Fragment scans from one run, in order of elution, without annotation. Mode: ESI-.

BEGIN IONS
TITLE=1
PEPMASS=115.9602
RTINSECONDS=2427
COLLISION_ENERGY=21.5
99.924 100
115.958 5
END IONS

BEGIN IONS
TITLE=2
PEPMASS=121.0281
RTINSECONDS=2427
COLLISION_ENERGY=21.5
94.028 12
100.925 4
121.028 100
END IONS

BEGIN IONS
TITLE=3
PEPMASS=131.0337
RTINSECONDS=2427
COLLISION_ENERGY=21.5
85.064 8
87.044 25
98.938 10
99.924 32
113.925 100
131.034 14
END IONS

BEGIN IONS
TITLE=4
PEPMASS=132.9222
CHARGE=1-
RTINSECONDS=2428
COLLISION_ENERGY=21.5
100.932 9
115.919 100
116.920 4
132.922 20
END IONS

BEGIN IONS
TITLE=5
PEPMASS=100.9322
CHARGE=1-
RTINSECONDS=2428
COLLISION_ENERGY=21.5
99.924 25
100.898 1
100.925 19
100.932 100
100.963 1
END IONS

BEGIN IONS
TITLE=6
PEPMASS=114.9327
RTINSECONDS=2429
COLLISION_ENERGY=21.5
68.994 2
71.049 2
71.096 3
71.100 3
97.930 11
99.924 82
114.933 100
END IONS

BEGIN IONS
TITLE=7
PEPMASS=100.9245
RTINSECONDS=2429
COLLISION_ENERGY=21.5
99.924 33
100.925 24
100.932 100
100.963 1
END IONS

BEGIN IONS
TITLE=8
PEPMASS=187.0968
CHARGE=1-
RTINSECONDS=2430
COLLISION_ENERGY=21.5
113.925 2
125.096 50
126.099 3
142.897 5
143.070 2
143.898 6
158.892 10
159.893 11
169.086 2
187.097 100
END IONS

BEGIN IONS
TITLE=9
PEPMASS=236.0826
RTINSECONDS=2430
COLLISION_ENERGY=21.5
70.995 20
70.999 49
103.919 66
145.930 18
159.014 14
174.009 32
176.024 78
178.040 100
201.908 14
236.083 33
END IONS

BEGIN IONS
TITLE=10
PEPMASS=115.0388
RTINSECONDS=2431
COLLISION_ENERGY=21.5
68.994 4
97.930 10
99.924 100
END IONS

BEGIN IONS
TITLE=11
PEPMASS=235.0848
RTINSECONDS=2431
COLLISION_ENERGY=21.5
69.921 100
69.925 47
90.932 23
103.919 16
128.984 17
145.016 34
146.958 32
190.159 13
199.850 47
231.900 14
END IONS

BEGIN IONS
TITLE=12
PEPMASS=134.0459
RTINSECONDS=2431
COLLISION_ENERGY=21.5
101.932 4
116.919 100
117.917 15
117.925 3
134.046 22
END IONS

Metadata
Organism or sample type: Solanum lycopersicum
Acquired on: Thermo Q Exactive Plus Orbitrap
Study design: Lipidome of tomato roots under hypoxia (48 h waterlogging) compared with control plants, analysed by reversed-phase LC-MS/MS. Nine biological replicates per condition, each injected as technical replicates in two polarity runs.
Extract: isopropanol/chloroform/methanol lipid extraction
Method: C30 reversed phase, negative mode
Treatment: hypoxia (48 h waterlogging)
Material: roots
Strain: Moneymaker
Data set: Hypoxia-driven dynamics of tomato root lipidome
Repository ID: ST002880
